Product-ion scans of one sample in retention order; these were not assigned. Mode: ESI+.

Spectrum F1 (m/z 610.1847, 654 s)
[355.0600, 100]
[239.0773, 48]
[608.6722, 39]
[284.9962, 37]
[299.0505, 33]
[356.0604, 27]
[607.4684, 25]
[221.0679, 23]
[357.0621, 16]
[281.0353, 15]
[285.9997, 15]
[167.0327, 14]
[418.9909, 13]
[147.0399, 12]
[400.9793, 11]
[149.0186, 11]
[608.4679, 10]
[301.0458, 10]

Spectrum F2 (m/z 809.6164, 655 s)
[809.6159, 100]
[807.6006, 2]
[806.6937, 2]
[527.3506, 2]
[806.6031, 2]
[184.0524, 1]
[311.2635, 1]
[807.7043, 1]
[583.2432, 1]
[210.1669, 1]
[181.1008, 1]
[333.1880, 1]
[128.1145, 1]
[670.5475, 1]
[165.0681, 1]
[237.0991, 1]
[183.9881, 1]
[740.5991, 1]

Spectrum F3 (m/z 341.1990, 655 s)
[341.1992, 100]
[339.1851, 19]
[123.0128, 8]
[197.0625, 8]
[149.0684, 7]
[107.0565, 6]
[339.1251, 5]
[298.1294, 5]
[195.1001, 5]
[209.0577, 5]
[281.1206, 5]
[153.0686, 5]

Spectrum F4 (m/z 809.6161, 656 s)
[809.6161, 100]
[806.6132, 4]
[807.5942, 4]
[184.0515, 3]
[806.7076, 3]
[807.7029, 2]
[807.5375, 2]
[145.0782, 1]
[805.5828, 1]
[670.5551, 1]
[741.5887, 1]
[525.3053, 1]
[767.5909, 1]
[251.1143, 1]
[383.3576, 1]
[210.1693, 1]
[216.9024, 1]
[489.2470, 1]

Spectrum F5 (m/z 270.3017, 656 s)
[270.3014, 100]
[186.1999, 23]
[226.2346, 11]
[187.2038, 5]
[184.1834, 4]
[102.0945, 4]
[254.2293, 4]
[147.0930, 2]
[230.1224, 2]
[114.0996, 2]
[83.0497, 2]
[148.0623, 2]
[213.1439, 2]
[204.0392, 2]

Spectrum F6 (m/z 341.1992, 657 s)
[341.1996, 100]
[339.1823, 11]
[209.0617, 8]
[211.0759, 7]
[183.0422, 6]
[197.0883, 6]
[235.1138, 6]
[145.0768, 5]
[159.0928, 5]
[95.0544, 5]
[125.8773, 5]

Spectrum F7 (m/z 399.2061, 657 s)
[399.2081, 100]
[209.0612, 8]
[339.1791, 5]
[267.1022, 5]
[396.4165, 4]
[397.1856, 4]
[397.2136, 3]
[223.0794, 3]
[123.0125, 3]
[341.1917, 3]
[179.0482, 3]
[161.1100, 3]
[361.2653, 2]

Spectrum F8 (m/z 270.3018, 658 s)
[270.3008, 100]
[186.2006, 37]
[226.2349, 10]
[187.2076, 5]
[85.0675, 3]
[100.0844, 3]
[157.0722, 2]
[254.2339, 2]
[107.0593, 2]
[97.0672, 2]

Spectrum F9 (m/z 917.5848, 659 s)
[917.5841, 100]
[639.2827, 72]
[885.5571, 50]
[579.2580, 32]
[886.5607, 31]
[640.2849, 30]
[607.2547, 25]
[580.2637, 16]
[552.2709, 11]
[565.2454, 11]
[608.2594, 9]
[887.5652, 8]
[503.2437, 7]
[521.2532, 7]
[799.5578, 7]
[800.5549, 6]
[606.2449, 6]
[553.2733, 6]

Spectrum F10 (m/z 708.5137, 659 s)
[607.3911, 100]
[663.4544, 95]
[551.3277, 90]
[495.2631, 87]
[664.4594, 41]
[552.3315, 40]
[608.3947, 39]
[496.2661, 26]
[439.1988, 14]
[609.3975, 10]
[665.4592, 8]
[553.3353, 7]
[708.5131, 5]
[705.5182, 4]
[440.2010, 4]
[497.2676, 2]
[639.4945, 2]

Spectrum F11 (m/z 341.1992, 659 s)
[341.1978, 100]
[339.1827, 15]
[197.0585, 5]
[183.0489, 5]
[164.0593, 5]
[339.1178, 5]

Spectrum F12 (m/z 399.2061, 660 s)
[399.2068, 100]
[397.1906, 6]
[209.0592, 5]
[309.1888, 4]
[205.0662, 4]
[165.0261, 4]
[279.1104, 4]
[123.0105, 4]
[223.0770, 4]

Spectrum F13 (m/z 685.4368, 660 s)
[685.4367, 100]

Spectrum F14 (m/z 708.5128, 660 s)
[607.3905, 100]
[551.3264, 100]
[495.2624, 83]
[663.4549, 80]
[552.3304, 41]
[608.3936, 41]
[664.4564, 36]
[496.2652, 27]
[439.1986, 13]
[609.3961, 10]
[665.4607, 9]
[553.3326, 8]
[497.2695, 5]
[440.2017, 4]
[708.5101, 3]

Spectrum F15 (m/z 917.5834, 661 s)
[917.5859, 100]
[639.2814, 88]
[579.2576, 44]
[885.5550, 32]
[640.2875, 29]
[580.2608, 24]
[607.2495, 22]
[565.2435, 20]
[886.5555, 18]
[552.2687, 14]
[608.2508, 14]
[503.2426, 13]
[887.5615, 11]
[799.5588, 10]
[606.2415, 10]
[553.2739, 9]
[566.2449, 9]
[521.2521, 8]

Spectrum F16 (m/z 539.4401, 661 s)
[539.4405, 100]
[282.2684, 21]
[537.2542, 17]
[536.5801, 13]
[123.0118, 10]
[237.0931, 10]
[537.3094, 8]
[251.1118, 8]
[267.1072, 7]
[335.1731, 7]
[311.2845, 7]
[179.0829, 5]
[235.1140, 5]
[283.2757, 5]
[293.1598, 5]
[161.1116, 5]
[181.0637, 5]
[262.2371, 5]

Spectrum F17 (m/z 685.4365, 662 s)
[685.4367, 100]

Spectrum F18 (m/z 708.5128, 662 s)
[551.3263, 100]
[607.3902, 97]
[495.2619, 85]
[663.4537, 82]
[608.3936, 43]
[664.4564, 38]
[552.3293, 36]
[496.2656, 28]
[439.1977, 15]
[665.4586, 9]
[609.3954, 8]
[553.3324, 6]
[440.2003, 5]
[497.2676, 5]
[708.5131, 3]
[383.1313, 2]

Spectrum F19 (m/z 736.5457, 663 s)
[74.0600, 100]
[669.5443, 68]
[736.5548, 40]
[670.5492, 28]
[495.2606, 13]
[733.5864, 13]
[551.3209, 12]
[734.5830, 10]
[672.5541, 9]
[671.5528, 9]
[663.4842, 8]
[480.3099, 8]
[673.5552, 7]
[663.4498, 6]
[370.3427, 6]
[416.3042, 6]
[607.3932, 6]
[608.3877, 6]

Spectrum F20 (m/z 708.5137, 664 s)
[551.3275, 100]
[607.3904, 95]
[495.2626, 83]
[663.4546, 71]
[608.3937, 42]
[552.3304, 39]
[664.4589, 34]
[496.2668, 27]
[439.1978, 16]
[553.3348, 9]
[609.3958, 8]
[665.4638, 7]
[497.2705, 5]
[440.2029, 4]
[708.5119, 2]
[383.1309, 2]

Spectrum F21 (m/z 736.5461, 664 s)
[669.5450, 100]
[736.5515, 45]
[74.0608, 32]
[670.5529, 28]
[480.3070, 18]
[671.5476, 14]
[734.4581, 12]
[734.5770, 12]
[417.3115, 10]
[733.5401, 10]
[672.5565, 10]
[341.1916, 9]
[237.0916, 8]
[175.1292, 8]
[369.3467, 7]
[733.6293, 7]
[161.1070, 6]
[416.2948, 6]

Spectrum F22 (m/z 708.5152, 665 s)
[551.3270, 100]
[495.2645, 95]
[607.3912, 89]
[663.4538, 66]
[664.4576, 42]
[608.3943, 36]
[496.2682, 34]
[552.3311, 29]
[439.1981, 17]
[609.4005, 9]
[665.4628, 8]
[553.3332, 7]
[440.2004, 4]
[708.5212, 4]
[497.2683, 4]
[705.5134, 4]
[639.4885, 3]
[383.1357, 3]

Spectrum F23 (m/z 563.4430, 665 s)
[563.4423, 100]
[560.5188, 33]
[307.1903, 11]
[561.5219, 7]
[309.2057, 4]
[561.3907, 3]
[95.0163, 3]
[149.0711, 3]
[561.4357, 2]
[308.1917, 2]
[559.5151, 1]
[147.0906, 1]
[282.2635, 1]
[560.3654, 1]
[135.0883, 1]
[163.0900, 1]
[121.0720, 1]
[159.0947, 1]

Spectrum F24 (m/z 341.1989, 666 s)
[341.1991, 100]
[209.0585, 13]
[339.1837, 9]
[339.1289, 8]
[105.0401, 6]
[183.0386, 5]
[123.0119, 5]
[185.0749, 4]
[204.0393, 4]

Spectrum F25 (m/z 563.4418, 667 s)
[563.4412, 100]
[560.5190, 54]
[307.1908, 15]
[561.5229, 15]
[95.0165, 4]
[308.1957, 4]
[559.5161, 2]
[149.0699, 2]
[161.0724, 2]
[131.0594, 1]
[561.3959, 1]
[175.0898, 1]

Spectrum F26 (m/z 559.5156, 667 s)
[559.5156, 100]
[307.1925, 4]
[95.0163, 2]
[149.0713, 1]

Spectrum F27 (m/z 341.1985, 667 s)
[341.1996, 100]
[339.1814, 19]
[209.0606, 9]
[123.0143, 8]
[253.1257, 8]
[183.0386, 6]
[181.0639, 6]
[138.0369, 5]
[211.0815, 5]
[280.2490, 5]
[217.0731, 4]

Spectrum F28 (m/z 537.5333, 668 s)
[282.2658, 100]
[299.2921, 26]
[283.2690, 20]
[281.2811, 20]
[300.2942, 3]
[284.2730, 3]
[537.5348, 3]

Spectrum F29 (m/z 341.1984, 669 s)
[341.1994, 100]
[339.1774, 22]
[209.0580, 10]
[339.1318, 8]
[123.0142, 7]
[181.0597, 5]
[339.0906, 4]
[251.0998, 4]
[173.0695, 3]

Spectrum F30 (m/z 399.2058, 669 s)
[399.2070, 100]
[397.1989, 5]
[339.1853, 4]
[311.2803, 3]
[145.0730, 3]
[201.1399, 3]
[207.0829, 3]
[317.2435, 3]
[329.1389, 3]
[215.1268, 3]
[293.1276, 3]
[323.1427, 3]

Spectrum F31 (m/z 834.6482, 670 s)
[834.6469, 100]
[496.3212, 1]

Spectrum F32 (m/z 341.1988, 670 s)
[341.1979, 100]
[149.0706, 9]
[339.1749, 7]
[139.0505, 6]
[209.0573, 6]
[280.2498, 5]
[197.0595, 5]
[251.1083, 4]
[297.3234, 4]
[323.1728, 4]
[93.0343, 4]

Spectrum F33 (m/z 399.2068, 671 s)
[399.2083, 100]
[181.0616, 4]
[397.2554, 4]
[287.1102, 4]
[123.0889, 3]
[339.1718, 3]
[309.1540, 3]
[341.1964, 2]
[123.0118, 2]
[191.0444, 2]

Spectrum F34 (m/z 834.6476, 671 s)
[834.6470, 100]

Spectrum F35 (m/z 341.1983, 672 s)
[341.1988, 100]
[339.1798, 41]
[131.0587, 9]
[123.0136, 8]
[279.1110, 7]
[339.1346, 6]
[186.2007, 6]
[171.0958, 6]
[123.0497, 6]
[193.0641, 6]
[281.1193, 5]
[207.0789, 5]

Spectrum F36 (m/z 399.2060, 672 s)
[399.2070, 100]
[397.1786, 10]
[123.0136, 8]
[397.2166, 7]
[209.0574, 5]
[339.1827, 5]
[253.1277, 4]
[311.2826, 4]
[237.0908, 4]
[309.1946, 4]
[357.1871, 4]
[182.0609, 3]
[283.1010, 3]

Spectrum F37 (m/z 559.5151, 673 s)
[559.5151, 100]
[557.4555, 3]
[181.0619, 2]
[557.2950, 1]
[557.5267, 1]
[556.5156, 1]
[237.1296, 1]
[557.3817, 1]
[101.0426, 1]
[281.2122, 1]
[238.0953, 1]
[355.1510, 1]
[197.0508, 1]
[298.1210, 1]
[538.4547, 1]
[295.0980, 1]
[293.1713, 1]
[540.5161, 1]

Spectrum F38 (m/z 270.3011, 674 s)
[270.3008, 100]
[186.2018, 37]
[226.2367, 16]
[187.2049, 6]
[100.0811, 5]
[254.2336, 3]
[268.2517, 3]
[86.0634, 3]
[131.0607, 2]
[102.0959, 2]
[230.1230, 2]

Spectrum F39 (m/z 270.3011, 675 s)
[270.3007, 100]
[186.2013, 39]
[226.2363, 15]
[102.0953, 4]
[227.2411, 3]
[97.0708, 3]
[156.1501, 3]
[93.0350, 2]
[204.0394, 2]
[268.2509, 2]
[184.1917, 2]
[186.0294, 2]

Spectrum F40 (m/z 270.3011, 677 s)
[270.3012, 100]
[186.2011, 34]
[226.2370, 11]
[268.2494, 3]
[184.1869, 3]
[102.0961, 3]
[187.2030, 2]
[227.2368, 2]

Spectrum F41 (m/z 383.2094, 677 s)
[383.2100, 100]
[323.1859, 21]
[381.1803, 19]
[179.0461, 12]
[267.1020, 12]
[209.0583, 12]
[181.0637, 11]
[123.0135, 11]
[381.2141, 10]
[195.0769, 9]
[325.1507, 9]
[325.2035, 8]
[324.1943, 7]
[179.0883, 7]
[151.0487, 7]
[253.0862, 7]
[295.1379, 7]
[95.0534, 6]

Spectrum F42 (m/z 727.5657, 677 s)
[727.5656, 100]
[319.1770, 71]
[685.4386, 48]
[686.4409, 21]
[320.1820, 11]
[725.5588, 5]
[687.4454, 5]
[588.5311, 5]
[724.5697, 3]
[161.1126, 2]
[349.1901, 2]
[295.1400, 2]
[725.4059, 2]
[589.5456, 2]
[589.4858, 2]
[315.1815, 2]
[725.3643, 2]
[147.0917, 2]

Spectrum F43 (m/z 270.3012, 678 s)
[270.3011, 100]
[186.2004, 31]
[226.2348, 13]
[268.2548, 4]
[254.2310, 4]
[187.2034, 4]
[148.0616, 3]
[227.2380, 3]
[114.0997, 3]
[102.0958, 2]
[240.2137, 2]
[83.0508, 2]
[230.1220, 2]
[100.0476, 2]

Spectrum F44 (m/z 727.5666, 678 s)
[727.5656, 100]
[319.1767, 69]
[685.4373, 35]
[686.4434, 17]
[320.1815, 11]
[588.5319, 6]
[687.4438, 5]
[725.6050, 4]
[724.5787, 3]
[383.3631, 2]
[315.1826, 2]
[161.1078, 2]
[589.5275, 2]
[251.1063, 2]
[255.1033, 1]
[175.1284, 1]

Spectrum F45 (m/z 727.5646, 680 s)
[727.5656, 100]
[319.1766, 73]
[685.4364, 29]
[686.4409, 14]
[320.1786, 11]
[687.4437, 3]
[724.5905, 2]
[255.1973, 2]
[725.5677, 2]
[147.0895, 2]
[321.1812, 2]
[588.5284, 2]
[589.5286, 2]
[725.6028, 2]

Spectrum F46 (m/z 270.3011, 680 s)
[270.3016, 100]
[186.2011, 49]
[226.2365, 19]
[187.2079, 6]
[97.0698, 4]
[268.2498, 4]
[184.1835, 4]
[254.2286, 3]
[102.0966, 3]
[230.1189, 2]
[135.0521, 2]

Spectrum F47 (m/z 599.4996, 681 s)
[599.5011, 100]
[597.4860, 22]
[181.0602, 6]
[163.0508, 6]
[596.5893, 5]
[255.1025, 5]
[251.1091, 5]
[326.1589, 4]
[312.3121, 4]
[237.0953, 4]
[179.1185, 4]
[279.1123, 4]
[323.1382, 4]
[137.0300, 3]
[267.1035, 3]
[109.0676, 3]
[597.6047, 3]
[253.0892, 3]

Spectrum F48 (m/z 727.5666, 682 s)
[727.5659, 100]
[319.1769, 65]
[685.4371, 25]
[686.4418, 12]
[320.1789, 11]
[724.6017, 4]
[725.5417, 4]
[725.5815, 3]
[687.4319, 3]
[137.0314, 2]
[381.3443, 2]
[123.0133, 2]
[295.1414, 2]
[725.4166, 2]
[725.6694, 1]
[316.1862, 1]

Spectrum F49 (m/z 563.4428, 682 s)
[563.4429, 100]
[560.5191, 57]
[307.1928, 14]
[561.5198, 13]
[561.3540, 9]
[561.4351, 8]
[310.3029, 7]
[309.2040, 6]
[267.2546, 6]
[158.9419, 5]
[121.0745, 5]
[561.2687, 4]
[181.0607, 4]
[282.2659, 4]
[307.1467, 3]
[223.0780, 3]
[243.1215, 3]
[249.1341, 3]

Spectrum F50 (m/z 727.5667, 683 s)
[727.5651, 100]
[319.1763, 75]
[685.4349, 51]
[686.4415, 21]
[320.1803, 10]
[381.3426, 7]
[724.5907, 6]
[725.5880, 4]
[687.4413, 4]
[321.1856, 3]
[315.1784, 3]
[147.0923, 3]
[175.1234, 2]
[411.1976, 2]
[104.0761, 2]
[725.3823, 2]
[295.1330, 2]
[369.1779, 2]

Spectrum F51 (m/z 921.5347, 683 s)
[625.2235, 100]
[626.2242, 41]
[627.2241, 40]
[643.2296, 34]
[644.2308, 21]
[645.2285, 17]
[903.5170, 13]
[628.2212, 12]
[919.6820, 10]
[921.5317, 10]
[552.2703, 9]
[551.2565, 8]
[642.2211, 8]
[583.2141, 8]
[640.2765, 7]
[918.5853, 6]
[919.5785, 6]
[646.2453, 6]

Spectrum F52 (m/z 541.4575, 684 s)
[541.4547, 100]
[283.2659, 13]
[256.2515, 8]
[539.3212, 8]
[181.0614, 7]
[295.1399, 6]
[264.2492, 6]
[300.3128, 6]
[409.2222, 6]
[195.0815, 6]
[284.2823, 6]
[209.0566, 6]
[538.2638, 6]
[539.2791, 6]
[351.1714, 5]
[282.2666, 5]
[193.0678, 5]
[123.0111, 5]

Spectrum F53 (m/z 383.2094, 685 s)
[383.2092, 100]
[323.1873, 22]
[123.0123, 22]
[209.0614, 15]
[193.0613, 9]
[255.1039, 9]
[381.1847, 8]
[179.0787, 7]
[105.0393, 7]
[121.0337, 7]
[137.0269, 6]
[191.0498, 6]
[295.1429, 6]
[169.0932, 6]
[195.0774, 6]
[223.0759, 6]
[251.0727, 6]
[293.1501, 6]

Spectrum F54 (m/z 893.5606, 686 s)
[539.2383, 100]
[540.2437, 44]
[893.5562, 30]
[615.2563, 22]
[541.2469, 10]
[616.2573, 9]
[614.2531, 6]
[583.2312, 5]
[617.2639, 3]
[538.2298, 2]

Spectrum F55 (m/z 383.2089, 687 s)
[383.2097, 100]
[323.1801, 14]
[181.0600, 12]
[293.1542, 10]
[107.0548, 9]
[315.1775, 9]
[381.2461, 9]
[95.0540, 9]
[381.1772, 8]
[235.1151, 8]
[163.0511, 7]
[195.0810, 7]
[277.1315, 7]
[209.0614, 7]
[323.1362, 6]
[149.0763, 6]
[341.2033, 6]
[137.0289, 6]

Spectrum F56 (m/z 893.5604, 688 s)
[539.2397, 100]
[540.2416, 31]
[893.5598, 20]
[615.2564, 18]
[541.2465, 9]
[616.2661, 8]
[583.2300, 3]
[614.2417, 3]
[538.2299, 2]

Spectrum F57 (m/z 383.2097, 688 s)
[383.2117, 100]
[323.1892, 23]
[209.0587, 21]
[381.1830, 17]
[341.2002, 15]
[325.2018, 12]
[195.0778, 12]
[123.0140, 9]
[237.0942, 9]
[181.0612, 8]
[197.0603, 8]
[251.1162, 8]
[323.1380, 7]
[267.1050, 7]
[107.0563, 7]
[163.0482, 7]
[255.1007, 7]
[221.0987, 6]

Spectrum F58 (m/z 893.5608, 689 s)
[539.2397, 100]
[540.2427, 34]
[893.5580, 29]
[615.2573, 19]
[541.2459, 7]
[616.2617, 6]
[614.2487, 2]
[538.2300, 2]
[617.2657, 2]
[583.2260, 2]

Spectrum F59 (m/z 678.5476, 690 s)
[678.5476, 100]
[422.2996, 42]
[614.5456, 25]
[358.2983, 15]
[423.3015, 15]
[331.2519, 13]
[675.5930, 12]
[615.5528, 11]
[332.2563, 6]
[676.5983, 6]
[676.5208, 5]
[424.3075, 5]
[359.2987, 3]
[616.5444, 3]
[179.1223, 3]
[223.0744, 2]
[675.5098, 2]
[329.1461, 2]

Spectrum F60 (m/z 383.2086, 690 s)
[383.2121, 100]
[323.1838, 23]
[123.0158, 21]
[209.0614, 13]
[381.1841, 11]
[325.2072, 11]
[381.1507, 10]
[169.0223, 10]
[237.0929, 10]
[159.0923, 10]
[255.1026, 10]
[324.1897, 9]
[197.0577, 9]
[181.0654, 9]
[323.1384, 8]
[307.1385, 8]
[193.0626, 8]
[177.0668, 7]

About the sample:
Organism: Sarcophyton trocheliophorum
Acquired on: maXis
Material: soft coral crude extract
Extract: dichloromethane-methanol (1:1)
Method: C18 reverse phase, ESI positive, maXis
Latitude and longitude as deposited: 7.27 N, 134.53 E
Setting: Short Drop-Off
Dataset: Sarcophyton coral samples from Palau
Accession: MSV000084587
